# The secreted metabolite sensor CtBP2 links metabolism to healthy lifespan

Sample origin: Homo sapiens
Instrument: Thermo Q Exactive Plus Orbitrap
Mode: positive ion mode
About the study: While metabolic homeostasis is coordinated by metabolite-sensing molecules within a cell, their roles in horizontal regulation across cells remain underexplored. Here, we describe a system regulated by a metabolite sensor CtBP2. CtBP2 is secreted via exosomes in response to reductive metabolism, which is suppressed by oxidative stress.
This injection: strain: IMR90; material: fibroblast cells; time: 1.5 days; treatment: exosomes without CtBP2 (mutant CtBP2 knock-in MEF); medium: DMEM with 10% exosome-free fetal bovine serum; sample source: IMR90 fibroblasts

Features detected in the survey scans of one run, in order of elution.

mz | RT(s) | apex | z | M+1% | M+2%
123.014 | 308 | 2.0e4 | - | - | -
105.003 | 308 | 1.9e4 | - | - | -
165.024 | 308 | 1.8e4 | - | - | -
132.958 | 308 | 1.8e4 | - | - | -
150.099 | 308 | 1.6e4 | - | - | -
214.191 | 308 | 1.2e4 | 1 | 14 | -
216.632 | 309 | 1.9e4 | - | - | -
102.571 | 309 | 1.5e4 | - | - | -
384.357 | 309 | 1.2e4 | - | - | -
192.683 | 309 | 1.2e4 | - | - | -
204.134 | 309 | 9.3e4 | 1 | 9 | -
391.283 | 311 | 2.6e4 | - | - | -
77.023 | 311 | 2.1e4 | - | - | -
201.112 | 311 | 1.9e4 | - | - | -
195.621 | 311 | 1.5e4 | - | - | -
157.086 | 311 | 1.5e4 | 1 | 9 | -
113.060 | 311 | 1.3e4 | - | - | -
218.138 | 311 | 1.7e4 | - | - | -
137.029 | 312 | 4.8e4 | - | - | -
88.076 | 312 | 3.4e4 | - | - | -
65.060 | 312 | 9.4e4 | - | - | -
709.096 | 312 | 1.9e4 | - | - | -
101.060 | 312 | 1.4e4 | - | - | -
213.098 | 313 | 1.3e5 | 1 | 10 | -
107.053 | 313 | 1.4e4 | - | - | -
271.238 | 313 | 1.4e4 | - | - | -
118.086 | 313 | 1.1e5 | - | - | -
132.077 | 313 | 4.0e4 | - | - | -
167.013 | 314 | 3.5e4 | - | - | -
200.103 | 314 | 1.4e4 | - | - | -
232.140 | 315 | 7.1e4 | 1 | 7 | -
623.032 | 315 | 1.2e5 | - | - | -
69.113 | 315 | 4.9e4 | - | - | -
667.086 | 315 | 2.9e4 | - | - | -
69.112 | 315 | 1.2e4 | - | - | -
167.013 | 316 | 3.8e4 | - | - | -
113.060 | 316 | 1.3e4 | - | - | -
69.113 | 316 | 4.3e4 | - | - | -
137.029 | 316 | 2.4e4 | - | - | -
227.114 | 317 | 7.4e4 | 1 | 9 | -
76.076 | 317 | 6.8e4 | - | - | -
697.096 | 317 | 3.3e4 | 1 | 13 | -
123.594 | 318 | 1.5e4 | - | - | -
124.096 | 318 | 2.2e4 | - | - | -
115.075 | 318 | 1.7e4 | - | - | -
118.086 | 319 | 1.2e5 | - | - | -
124.096 | 319 | 1.3e5 | - | - | -
229.154 | 319 | 1.4e4 | - | - | -
218.150 | 320 | 1.2e5 | 1 | 7 | -
109.578 | 320 | 1.1e5 | - | - | -
130.086 | 320 | 1.2e4 | - | - | -
252.163 | 320 | 1.2e5 | 2 | 24 | -
115.086 | 320 | 6.3e4 | - | - | -
244.165 | 320 | 2.9e4 | 1 | 15 | -
300.645 | 320 | 2.9e4 | - | - | -
168.444 | 320 | 2.3e4 | - | - | -
754.117 | 320 | 2.2e4 | - | - | -
224.128 | 320 | 2.1e4 | - | - | -
134.100 | 321 | 8.4e4 | 1 | 14 | -
227.114 | 321 | 9.0e4 | - | - | -
246.156 | 321 | 3.3e4 | - | - | -
84.081 | 321 | 2.5e4 | - | - | -
114.060 | 321 | 1.7e4 | - | - | -
279.202 | 322 | 1.9e4 | - | - | -
149.117 | 322 | 1.3e5 | - | - | -
221.186 | 322 | 6.9e4 | - | - | -
105.104 | 322 | 4.2e4 | - | - | -
147.171 | 322 | 2.6e4 | - | - | -
143.167 | 322 | 1.9e4 | - | - | -
151.223 | 322 | 1.7e4 | - | - | -
147.108 | 323 | 8.9e4 | - | - | -
148.119 | 323 | 5.4e4 | - | - | -
149.119 | 323 | 4.5e4 | - | - | -
147.133 | 323 | 4.2e4 | - | - | -
147.117 | 323 | 4.2e4 | - | - | -
85.084 | 323 | 3.7e4 | - | - | -
147.134 | 323 | 3.3e4 | - | - | -
147.090 | 323 | 2.9e4 | - | - | -
147.054 | 323 | 2.8e4 | - | - | -
147.092 | 323 | 2.7e4 | - | - | -
147.107 | 323 | 2.5e4 | - | - | -
143.169 | 323 | 2.3e4 | - | - | -
151.222 | 323 | 2.3e4 | - | - | -
66.063 | 323 | 1.2e4 | - | - | -
102.128 | 323 | 7.5e4 | 1 | 9 | -
149.128 | 323 | 7.4e4 | - | - | -
113.107 | 323 | 6.0e4 | - | - | -
149.002 | 323 | 2.9e4 | - | - | -
117.138 | 324 | 5.5e4 | 1 | 8 | -
122.586 | 324 | 4.3e4 | - | - | -
116.107 | 324 | 3.3e4 | - | - | -
161.128 | 324 | 3.0e4 | - | - | -
768.132 | 324 | 2.8e4 | 1 | 21 | -
100.112 | 324 | 2.7e4 | - | - | -
118.122 | 324 | 2.5e4 | - | - | -
264.191 | 324 | 1.2e4 | - | - | -
69.113 | 325 | 2.7e4 | - | - | -
133.133 | 325 | 1.3e5 | - | - | -
147.149 | 325 | 6.6e4 | 1 | 9 | -
131.154 | 325 | 1.4e4 | - | - | -
